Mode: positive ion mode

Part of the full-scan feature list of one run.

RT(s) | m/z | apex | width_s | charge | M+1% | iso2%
150 | 308.105 | 5.1e0 | 4 | - | - | -
150 | 307.090 | 1.0e1 | 4 | - | - | -
150 | 101.069 | 7.1e0 | 4 | - | - | -
151 | 201.010 | 6.1e0 | 2 | - | - | -
151 | 156.011 | 6.1e0 | 6 | - | - | -
151 | 113.007 | 1.3e1 | 2 | - | - | -
152 | 115.971 | 1.0e1 | 3 | - | - | -
153 | 149.064 | 3.1e1 | 3 | - | - | -
153 | 107.079 | 8.1e0 | 3 | - | - | -
153 | 338.114 | 3.9e1 | 3 | - | - | -
154 | 452.188 | 2.5e1 | 7 | - | - | -
154 | 158.007 | 1.1e1 | 3 | - | - | -
154 | 276.169 | 7.1e0 | 3 | - | - | -
154 | 193.937 | 6.5e0 | 5 | - | - | -
154 | 102.016 | 6.1e0 | 6 | - | - | -
154 | 182.996 | 6.1e0 | 3 | - | - | -
155 | 100.084 | 7.1e0 | 5 | - | - | -
155 | 202.957 | 6.7e0 | 4 | - | - | -
155 | 179.076 | 3.5e1 | 3 | - | - | -
156 | 128.958 | 3.3e1 | 31 | - | - | -
156 | 186.968 | 1.6e1 | 4 | - | - | -
156 | 143.964 | 1.1e1 | 8 | - | - | -
156 | 260.173 | 6.1e0 | 4 | - | - | -
156 | 139.966 | 8.1e0 | 3 | - | - | -
157 | 130.973 | 2.6e1 | 11 | - | - | -
157 | 130.017 | 8.1e0 | 8 | - | - | -
157 | 102.096 | 2.8e1 | 7 | - | - | -
157 | 362.213 | 1.0e1 | 3 | - | - | -
158 | 245.001 | 6.8e0 | 4 | - | - | -
159 | 308.100 | 3.0e1 | 4 | 1 | 13 | -
159 | 373.025 | 1.0e1 | 4 | - | - | -
159 | 370.013 | 4.7e1 | 3 | - | - | -
159 | 261.048 | 2.8e1 | 5 | - | - | -
159 | 227.109 | 2.3e1 | 3 | - | - | -
159 | 142.970 | 6.6e0 | 7 | - | - | -
160 | 166.096 | 9.1e0 | 4 | - | - | -
160 | 100.513 | 7.1e0 | 6 | - | - | -
162 | 130.016 | 7.1e0 | 4 | - | - | -
164 | 186.966 | 2.1e1 | 5 | - | - | -
164 | 132.105 | 9.1e0 | 3 | - | - | -
164 | 286.187 | 8.1e0 | 3 | - | - | -
164 | 149.958 | 6.1e0 | 6 | - | - | -
165 | 130.973 | 2.4e1 | 12 | - | - | -
166 | 115.970 | 9.1e0 | 7 | - | - | -
166 | 159.038 | 3.1e1 | 4 | - | - | -
167 | 259.057 | 3.2e1 | 3 | - | - | -
167 | 112.019 | 8.1e0 | 9 | - | - | -
168 | 112.960 | 8.0e0 | 4 | - | - | -
168 | 110.022 | 1.3e1 | 5 | - | - | -
168 | 120.085 | 7.6e0 | 3 | - | - | -
170 | 158.967 | 4.8e1 | 7 | - | - | -
170 | 126.975 | 6.1e0 | 4 | - | - | -
170 | 139.969 | 8.1e0 | 5 | - | - | -
171 | 159.036 | 2.3e1 | 4 | - | - | -
171 | 201.016 | 1.5e1 | 5 | - | - | -
171 | 139.990 | 6.1e0 | 5 | - | - | -
172 | 132.108 | 1.9e1 | 4 | - | - | -
172 | 157.140 | 7.9e0 | 5 | - | - | -
173 | 158.972 | 4.7e1 | 4 | - | - | -
174 | 347.204 | 9.1e0 | 4 | - | - | -
174 | 235.153 | 2.7e1 | 3 | - | - | -
175 | 107.075 | 9.1e0 | 3 | - | - | -
176 | 102.099 | 2.3e1 | 3 | - | - | -
176 | 342.220 | 3.1e1 | 3 | - | - | -
176 | 335.133 | 3.0e1 | 5 | - | - | -
176 | 135.104 | 2.4e1 | 3 | - | - | -
176 | 328.211 | 1.4e1 | 4 | - | - | -
176 | 185.997 | 1.3e1 | 3 | - | - | -
176 | 114.977 | 8.1e0 | 9 | - | - | -
177 | 243.146 | 3.9e1 | 3 | - | - | -
177 | 159.979 | 6.1e0 | 6 | - | - | -
178 | 110.021 | 7.0e0 | 4 | - | - | -
179 | 235.069 | 1.3e1 | 5 | - | - | -
179 | 111.027 | 1.9e1 | 6 | - | - | -
179 | 143.968 | 9.1e0 | 5 | - | - | -
180 | 145.938 | 8.3e0 | 5 | - | - | -
180 | 112.961 | 6.1e0 | 3 | - | - | -
180 | 107.070 | 5.8e0 | 4 | - | - | -
181 | 130.972 | 2.7e1 | 16 | - | - | -
181 | 358.213 | 7.0e0 | 3 | - | - | -
181 | 117.943 | 6.1e0 | 5 | - | - | -
181 | 182.987 | 1.3e1 | 3 | - | - | -
181 | 114.971 | 1.0e1 | 6 | - | - | -
182 | 155.010 | 3.9e1 | 5 | - | - | -
182 | 261.143 | 3.6e1 | 3 | - | - | -
183 | 102.097 | 2.3e1 | 4 | - | - | -
183 | 110.020 | 6.1e0 | 3 | - | - | -
184 | 185.994 | 1.4e1 | 7 | - | - | -
184 | 169.056 | 7.8e0 | 4 | - | - | -
184 | 149.956 | 6.1e0 | 5 | - | - | -
184 | 102.015 | 6.1e0 | 3 | - | - | -
185 | 142.964 | 1.0e1 | 4 | - | - | -
185 | 143.974 | 5.4e0 | 4 | - | - | -
185 | 186.960 | 1.5e1 | 4 | - | - | -
186 | 116.075 | 1.2e1 | 3 | - | - | -
186 | 331.217 | 6.1e0 | 4 | - | - | -
187 | 151.046 | 7.1e0 | 6 | - | - | -
187 | 201.015 | 1.5e1 | 9 | - | - | -
188 | 110.028 | 1.1e1 | 6 | - | - | -
188 | 139.992 | 1.0e1 | 2 | - | - | -
188 | 126.961 | 5.2e0 | 5 | - | - | -
188 | 128.955 | 3.2e1 | 6 | - | - | -
188 | 155.003 | 2.4e1 | 5 | - | - | -
189 | 700.183 | 1.6e1 | 3 | - | - | -
190 | 158.015 | 1.3e1 | 3 | - | - | -
190 | 100.513 | 8.1e0 | 4 | - | - | -
190 | 158.007 | 1.0e1 | 4 | - | - | -
190 | 121.136 | 5.1e0 | 4 | - | - | -
191 | 130.063 | 1.1e1 | 4 | - | - | -
192 | 140.955 | 6.1e0 | 3 | - | - | -
192 | 112.019 | 6.1e0 | 4 | - | - | -
192 | 112.025 | 1.0e1 | 4 | - | - | -
192 | 597.157 | 6.1e0 | 4 | - | - | -
192 | 162.063 | 6.1e0 | 3 | - | - | -
193 | 165.063 | 1.9e1 | 3 | - | - | -
193 | 243.025 | 6.1e0 | 4 | - | - | -
194 | 787.192 | 1.5e1 | 3 | - | - | -
196 | 115.967 | 7.1e0 | 5 | - | - | -
196 | 128.957 | 3.4e1 | 8 | - | - | -
196 | 728.214 | 1.1e1 | 3 | - | - | -
196 | 139.971 | 1.1e1 | 6 | - | - | -
196 | 100.514 | 7.7e0 | 6 | - | - | -
197 | 743.225 | 2.0e1 | 5 | - | - | -
197 | 420.158 | 3.4e1 | 2 | - | - | -
198 | 155.007 | 2.3e1 | 9 | - | - | -
199 | 419.130 | 3.4e1 | 3 | - | - | -
199 | 514.071 | 1.3e1 | 2 | - | - | -
199 | 169.057 | 1.1e1 | 3 | - | - | -
199 | 223.121 | 7.1e0 | 3 | - | - | -
199 | 111.023 | 2.4e1 | 3 | - | - | -
199 | 171.072 | 1.9e1 | 3 | - | - | -
199 | 112.018 | 1.1e1 | 5 | - | - | -
200 | 128.960 | 2.9e1 | 4 | - | - | -
200 | 305.168 | 2.5e1 | 3 | - | - | -
200 | 222.121 | 1.5e1 | 4 | - | - | -
200 | 185.987 | 1.4e1 | 4 | - | - | -
201 | 227.179 | 1.7e1 | 4 | - | - | -
202 | 158.010 | 1.6e1 | 6 | - | - | -
202 | 110.017 | 1.0e1 | 3 | - | - | -
202 | 114.979 | 6.1e0 | 5 | - | - | -
202 | 581.170 | 2.6e1 | 7 | - | - | -
203 | 599.178 | 4.7e1 | 5 | - | - | -
203 | 114.092 | 1.6e1 | 4 | - | - | -
203 | 169.988 | 1.2e1 | 3 | - | - | -
204 | 186.968 | 2.5e1 | 4 | - | - | -
204 | 143.963 | 1.1e1 | 5 | - | - | -
204 | 110.024 | 7.1e0 | 3 | - | - | -
205 | 115.970 | 1.1e1 | 6 | - | - | -
205 | 139.024 | 6.1e0 | 2 | - | - | -
207 | 155.006 | 2.9e1 | 5 | - | - | -
207 | 102.021 | 6.7e0 | 4 | - | - | -
208 | 307.193 | 3.0e1 | 3 | - | - | -
208 | 121.123 | 5.1e0 | 4 | - | - | -
208 | 381.115 | 5.1e0 | 3 | - | - | -
209 | 155.010 | 2.6e1 | 5 | 1 | 19 | -
209 | 112.024 | 9.9e0 | 4 | - | - | -
209 | 743.232 | 9.1e0 | 4 | - | - | -
210 | 110.019 | 9.1e0 | 3 | - | - | -
211 | 128.958 | 3.2e1 | 13 | - | - | -
211 | 130.973 | 3.5e1 | 16 | - | - | -
212 | 114.974 | 9.5e0 | 8 | - | - | -
212 | 186.962 | 2.0e1 | 5 | - | - | -
213 | 347.141 | 4.1e1 | 3 | - | - | -
214 | 334.048 | 4.2e1 | 3 | - | - | -
215 | 145.970 | 7.1e0 | 3 | - | - | -
215 | 149.961 | 7.6e0 | 5 | - | - | -
216 | 675.104 | 1.6e1 | 4 | - | - | -
216 | 693.091 | 3.4e1 | 3 | - | - | -
216 | 107.079 | 6.1e0 | 5 | - | - | -
217 | 436.190 | 3.8e1 | 9 | - | - | -
218 | 595.135 | 1.2e1 | 4 | - | - | -
220 | 186.961 | 2.0e1 | 4 | - | - | -
220 | 444.228 | 2.6e1 | 3 | - | - | -
221 | 293.127 | 3.9e1 | 3 | - | - | -
221 | 158.003 | 9.1e0 | 2 | - | - | -
222 | 158.965 | 4.1e1 | 8 | - | - | -
222 | 401.166 | 3.6e1 | 3 | - | - | -
222 | 111.024 | 2.7e1 | 16 | - | - | -
222 | 773.228 | 3.4e1 | 2 | - | - | -
222 | 236.949 | 6.1e0 | 4 | - | - | -
223 | 128.960 | 3.1e1 | 5 | - | - | -
223 | 110.021 | 1.1e1 | 4 | - | - | -
224 | 155.002 | 3.4e1 | 4 | - | - | -
224 | 112.968 | 7.6e0 | 2 | - | - | -
224 | 201.017 | 1.6e1 | 13 | - | - | -
225 | 111.988 | 1.3e1 | 7 | - | - | -
225 | 121.124 | 6.1e0 | 6 | - | - | -
226 | 100.509 | 9.1e0 | 3 | - | - | -
228 | 1216.231 | 3.7e1 | 4 | - | - | -
228 | 607.114 | 1.5e1 | 5 | - | - | -
228 | 1212.208 | 1.3e1 | 3 | - | - | -
228 | 924.133 | 1.1e1 | 3 | - | - | -
228 | 318.540 | 6.1e0 | 4 | - | - | -
228 | 585.182 | 3.6e1 | 3 | - | - | -
228 | 609.132 | 3.3e1 | 6 | - | - | -
228 | 1185.303 | 1.4e1 | 5 | - | - | -
228 | 651.138 | 6.1e0 | 4 | - | - | -
229 | 675.100 | 2.3e1 | 5 | - | - | -
229 | 682.078 | 1.8e1 | 5 | - | - | -
229 | 1247.219 | 6.1e0 | 4 | - | - | -
229 | 102.098 | 2.6e1 | 6 | - | - | -
229 | 632.079 | 6.1e0 | 5 | - | - | -
230 | 130.971 | 2.2e1 | 10 | - | - | -
230 | 371.239 | 3.7e1 | 3 | - | - | -
230 | 727.206 | 3.1e1 | 4 | - | - | -
231 | 406.174 | 4.7e1 | 9 | - | - | -
231 | 410.197 | 1.7e1 | 4 | - | - | -
231 | 185.990 | 1.4e1 | 8 | - | - | -
231 | 634.581 | 1.4e1 | 4 | - | - | -
231 | 158.966 | 3.8e1 | 6 | - | - | -
231 | 586.660 | 6.1e0 | 3 | - | - | -
232 | 604.146 | 1.5e1 | 6 | - | - | -
232 | 302.212 | 1.3e1 | 2 | - | - | -
232 | 110.023 | 1.0e1 | 5 | - | - | -
232 | 423.166 | 2.6e1 | 3 | - | - | -
233 | 1129.334 | 3.3e1 | 2 | - | - | -
233 | 149.029 | 7.1e0 | 4 | - | - | -
234 | 708.094 | 8.1e0 | 4 | - | - | -
235 | 644.166 | 3.8e1 | 4 | - | - | -
235 | 667.109 | 2.9e1 | 4 | - | - | -
235 | 668.097 | 1.3e1 | 4 | - | - | -
235 | 1273.240 | 1.3e1 | 3 | - | - | -
236 | 128.958 | 3.1e1 | 24 | - | - | -
236 | 451.137 | 8.1e0 | 5 | - | - | -
236 | 185.994 | 1.2e1 | 4 | - | - | -
238 | 640.812 | 1.1e1 | 4 | - | - | -
238 | 114.976 | 8.1e0 | 4 | - | - | -
238 | 145.962 | 6.1e0 | 4 | - | - | -
238 | 177.061 | 1.8e1 | 6 | - | - | -
238 | 201.018 | 1.0e1 | 4 | - | - | -
239 | 102.094 | 2.4e1 | 9 | - | - | -
239 | 201.013 | 1.5e1 | 4 | - | - | -
239 | 112.022 | 1.1e1 | 15 | - | - | -
239 | 115.966 | 9.1e0 | 7 | - | - | -
240 | 142.967 | 1.1e1 | 8 | - | - | -
241 | 130.974 | 2.6e1 | 8 | - | - | -
242 | 191.153 | 3.3e1 | 2 | - | - | -
243 | 1184.256 | 4.6e1 | 2 | - | - | -
243 | 591.620 | 3.3e1 | 4 | - | - | -
243 | 659.095 | 2.4e1 | 3 | - | - | -
243 | 667.094 | 2.1e1 | 3 | - | - | -
244 | 664.076 | 4.2e1 | 4 | - | - | -
244 | 445.126 | 2.3e1 | 5 | - | - | -
244 | 593.138 | 1.8e1 | 4 | - | - | -
244 | 588.157 | 1.0e1 | 4 | - | - | -
244 | 595.175 | 4.7e1 | 4 | - | - | -
244 | 549.159 | 1.5e1 | 5 | - | - | -
244 | 955.141 | 9.1e0 | 4 | - | - | -
244 | 143.963 | 8.1e0 | 4 | - | - | -
245 | 436.024 | 3.4e1 | 4 | - | - | -
245 | 581.176 | 3.1e1 | 9 | - | - | -
245 | 678.139 | 1.7e1 | 4 | - | - | -
246 | 481.997 | 2.6e1 | 3 | - | - | -
246 | 841.114 | 1.0e1 | 3 | - | - | -
247 | 322.184 | 2.5e1 | 3 | - | - | -
247 | 471.107 | 2.4e1 | 3 | - | - | -
247 | 432.123 | 1.1e1 | 5 | - | - | -
248 | 111.025 | 2.3e1 | 5 | - | - | -
248 | 775.214 | 1.0e1 | 3 | - | - | -
249 | 115.970 | 6.1e0 | 4 | - | - | -
249 | 587.158 | 4.8e1 | 6 | - | - | -
249 | 1130.339 | 3.9e1 | 3 | - | - | -
249 | 618.582 | 1.4e1 | 4 | - | - | -
249 | 901.643 | 8.4e0 | 2 | - | - | -
249 | 142.969 | 7.1e0 | 5 | - | - | -
250 | 201.019 | 1.1e1 | 8 | - | - | -
250 | 664.088 | 4.7e1 | 4 | 1 | 53 | -
250 | 1182.243 | 4.1e1 | 3 | 1 | 107 | -
250 | 111.993 | 6.1e0 | 4 | - | - | -
250 | 310.548 | 6.1e0 | 3 | - | - | -
251 | 620.080 | 1.7e1 | 4 | - | - | -
251 | 551.142 | 1.3e1 | 3 | - | - | -
251 | 549.177 | 9.1e0 | 4 | - | - | -
251 | 331.174 | 8.1e0 | 5 | - | - | -
252 | 139.969 | 8.1e0 | 4 | - | - | -
253 | 111.022 | 2.7e1 | 7 | - | - | -
254 | 610.277 | 3.5e1 | 7 | - | - | -
254 | 186.967 | 2.9e1 | 3 | - | - | -
254 | 592.281 | 1.7e1 | 3 | - | - | -
255 | 169.055 | 1.2e1 | 5 | - | - | -
255 | 111.985 | 1.2e1 | 3 | - | - | -
256 | 612.178 | 1.7e1 | 3 | - | - | -
256 | 100.513 | 9.1e0 | 8 | - | - | -
256 | 107.079 | 7.1e0 | 3 | - | - | -
256 | 185.991 | 1.6e1 | 8 | - | - | -
257 | 1836.410 | 1.5e1 | 4 | - | - | -
257 | 488.116 | 8.1e0 | 7 | - | - | -
257 | 945.664 | 1.2e1 | 3 | - | - | -
258 | 694.110 | 1.9e1 | 5 | - | - | -
258 | 536.239 | 3.5e1 | 3 | - | - | -
258 | 518.230 | 1.6e1 | 3 | - | - | -
258 | 652.130 | 1.0e1 | 4 | - | - | -
259 | 128.961 | 3.0e1 | 9 | - | - | -
259 | 488.116 | 8.1e0 | 7 | - | - | -
259 | 130.974 | 2.9e1 | 12 | - | - | -
259 | 612.178 | 1.3e1 | 4 | - | - | -
260 | 817.215 | 1.2e1 | 3 | - | - | -
260 | 186.963 | 1.9e1 | 5 | - | - | -
260 | 112.018 | 1.6e1 | 4 | - | - | -
260 | 177.062 | 6.1e0 | 3 | - | - | -
261 | 155.009 | 3.2e1 | 17 | - | - | -
261 | 128.955 | 3.0e1 | 6 | - | - | -
261 | 593.167 | 2.3e1 | 7 | - | - | -
261 | 115.967 | 1.3e1 | 5 | - | - | -
262 | 239.139 | 3.2e1 | 2 | - | - | -
262 | 115.974 | 1.6e1 | 8 | - | - | -
262 | 110.022 | 1.2e1 | 6 | - | - | -
263 | 105.038 | 3.1e1 | 2 | - | - | -
263 | 773.213 | 1.5e1 | 3 | - | - | -
263 | 114.982 | 1.0e1 | 5 | - | - | -
263 | 130.968 | 1.8e1 | 3 | - | - | -
263 | 516.025 | 1.1e1 | 3 | - | - | -
263 | 100.516 | 7.1e0 | 6 | - | - | -
264 | 791.230 | 4.2e1 | 3 | - | - | -
265 | 840.139 | 4.6e1 | 3 | - | - | -
265 | 791.207 | 3.3e1 | 4 | - | - | -
265 | 663.147 | 2.5e1 | 2 | - | - | -
265 | 793.230 | 7.1e0 | 5 | - | - | -
265 | 629.195 | 4.3e1 | 5 | - | - | -
265 | 786.196 | 4.1e1 | 4 | - | - | -
265 | 681.134 | 4.1e1 | 4 | - | - | -
265 | 559.065 | 2.2e1 | 3 | - | - | -
265 | 484.248 | 2.0e1 | 3 | - | - | -
265 | 1305.283 | 1.9e1 | 3 | - | - | -
266 | 1464.322 | 2.9e1 | 4 | - | - | -
266 | 182.993 | 2.2e1 | 7 | - | - | -
266 | 110.022 | 1.1e1 | 6 | - | - | -
267 | 171.992 | 8.0e0 | 5 | - | - | -
267 | 577.158 | 2.0e1 | 4 | - | - | -
268 | 202.097 | 8.1e0 | 4 | - | - | -
268 | 579.189 | 4.6e1 | 7 | - | - | -
269 | 611.176 | 4.6e1 | 14 | - | - | -
269 | 111.021 | 2.9e1 | 7 | - | - | -
269 | 158.014 | 9.1e0 | 5 | - | - | -
269 | 804.100 | 8.1e0 | 5 | - | - | -
270 | 536.240 | 2.6e1 | 4 | - | - | -
270 | 374.246 | 2.3e1 | 4 | - | - | -
270 | 736.759 | 1.9e1 | 5 | - | - | -
271 | 128.958 | 3.3e1 | 20 | - | - | -
271 | 655.174 | 5.6e0 | 3 | - | - | -
271 | 682.157 | 4.2e1 | 4 | - | - | -
271 | 715.150 | 4.2e1 | 3 | - | - | -
271 | 514.913 | 1.5e1 | 3 | - | - | -
272 | 186.967 | 2.5e1 | 10 | - | - | -
272 | 627.204 | 1.6e1 | 3 | - | - | -
273 | 100.515 | 5.3e0 | 2 | - | - | -
273 | 578.172 | 1.1e1 | 5 | - | - | -
273 | 147.053 | 1.1e1 | 4 | - | - | -
274 | 111.986 | 1.8e1 | 8 | - | - | -
274 | 159.970 | 9.1e0 | 8 | - | - | -
274 | 758.211 | 4.4e1 | 3 | - | - | -
274 | 496.230 | 2.2e1 | 3 | - | - | -
274 | 201.017 | 2.1e1 | 4 | - | - | -
276 | 609.187 | 2.8e1 | 5 | - | - | -
277 | 130.973 | 3.5e1 | 9 | - | - | -
277 | 130.017 | 6.1e0 | 4 | - | - | -
277 | 163.141 | 3.9e1 | 4 | - | - | -
277 | 185.991 | 1.4e1 | 10 | - | - | -
277 | 607.178 | 1.0e1 | 5 | - | - | -
278 | 107.075 | 1.5e1 | 5 | - | - | -
278 | 223.141 | 1.5e1 | 2 | - | - | -
278 | 153.020 | 8.1e0 | 5 | - | - | -
279 | 193.095 | 2.4e1 | 4 | - | - | -
279 | 627.213 | 6.1e0 | 5 | - | - | -
280 | 324.139 | 1.2e1 | 5 | - | - | -
280 | 111.024 | 4.5e1 | 24 | - | - | -
281 | 112.019 | 1.1e1 | 7 | - | - | -
282 | 155.007 | 3.3e1 | 10 | - | - | -
283 | 263.102 | 2.5e1 | 3 | - | - | -
283 | 186.969 | 2.4e1 | 5 | - | - | -
283 | 111.523 | 7.1e0 | 3 | - | - | -
284 | 950.141 | 2.8e1 | 3 | 1 | 91 | -
284 | 557.160 | 1.8e1 | 4 | - | - | -
285 | 201.017 | 2.1e1 | 10 | - | - | -
285 | 158.008 | 1.2e1 | 6 | - | - | -
286 | 102.100 | 2.0e1 | 4 | - | - | -
287 | 112.021 | 2.0e1 | 3 | - | - | -
287 | 114.968 | 7.1e0 | 5 | - | - | -
287 | 100.510 | 1.1e1 | 6 | - | - | -
288 | 169.979 | 9.5e0 | 7 | - | - | -
288 | 142.969 | 8.2e0 | 6 | - | - | -
288 | 115.969 | 1.3e1 | 6 | - | - | -
289 | 111.021 | 3.8e1 | 7 | - | - | -
289 | 577.157 | 3.6e1 | 3 | - | - | -
289 | 130.975 | 2.7e1 | 3 | - | - | -
289 | 156.982 | 8.2e0 | 5 | - | - | -
290 | 165.057 | 1.0e1 | 5 | - | - | -
290 | 626.205 | 8.7e0 | 5 | - | - | -
290 | 821.245 | 7.1e0 | 5 | - | - | -
290 | 839.181 | 2.0e1 | 4 | - | - | -
291 | 827.665 | 2.3e1 | 3 | - | - | -
291 | 429.090 | 1.5e1 | 4 | - | - | -
291 | 678.101 | 4.3e1 | 5 | 1 | 66 | -
291 | 795.142 | 3.4e1 | 4 | - | - | -
291 | 147.053 | 3.2e1 | 4 | - | - | -
291 | 1625.366 | 3.2e1 | 3 | - | - | -
291 | 195.071 | 2.7e1 | 3 | - | - | -
291 | 794.106 | 2.4e1 | 3 | - | - | -
292 | 813.195 | 3.0e1 | 3 | - | - | -
292 | 776.853 | 1.8e1 | 4 | - | - | -
